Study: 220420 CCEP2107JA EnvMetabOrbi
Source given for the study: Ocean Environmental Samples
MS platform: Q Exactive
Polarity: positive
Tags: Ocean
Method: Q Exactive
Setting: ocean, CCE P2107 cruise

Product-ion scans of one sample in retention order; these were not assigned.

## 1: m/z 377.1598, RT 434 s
mass_to_charge: [81.070, 93.070, 95.049, 107.085, 109.065, 119.086, 133.101, 137.060, 145.101, 157.101, 161.096, 171.117, 173.096, 187.112, 203.070, 285.149, 299.127, 299.165, 313.144, 313.180, 331.159, 331.185, 341.138, 341.175, 359.148, 359.187, 360.190, 377.158]
y: [35, 22, 22, 24, 29, 24, 21, 41, 23, 23, 21, 23, 26, 24, 21, 25, 22, 29, 22, 37, 23, 25, 23, 39, 50, 58, 26, 100]

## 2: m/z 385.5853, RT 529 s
mass_to_charge: [79.054, 81.070, 91.054, 93.070, 95.086, 97.065, 105.070, 107.086, 109.065, 109.101, 117.070, 119.086, 121.102, 131.086, 133.101, 135.080, 137.096, 143.086, 145.101, 149.097, 157.101, 159.117, 161.096, 169.101, 171.117, 173.096, 183.117, 367.189]
y: [57, 76, 95, 79, 80, 67, 74, 86, 52, 82, 54, 96, 76, 72, 91, 56, 57, 67, 100, 63, 57, 50, 70, 49, 64, 52, 51, 60]

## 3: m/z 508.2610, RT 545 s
mass_to_charge: [86.097, 104.107, 132.102, 178.107]
y: [4, 100, 24, 5]

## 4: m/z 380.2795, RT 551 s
mass_to_charge: [81.070, 93.070, 95.086, 105.070, 107.086, 109.101, 119.086, 121.101, 131.086, 133.101, 145.101, 159.117, 161.096, 169.159, 171.117, 175.112, 271.169, 285.149, 299.201, 303.159, 317.174, 327.196, 331.154, 331.191, 345.169, 345.207, 363.179, 363.217]
y: [47, 41, 59, 51, 56, 37, 68, 39, 39, 42, 46, 42, 35, 69, 45, 37, 34, 53, 50, 57, 54, 51, 39, 36, 79, 100, 93, 64]

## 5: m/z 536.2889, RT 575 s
mass_to_charge: [104.107, 132.102]
y: [100, 19]
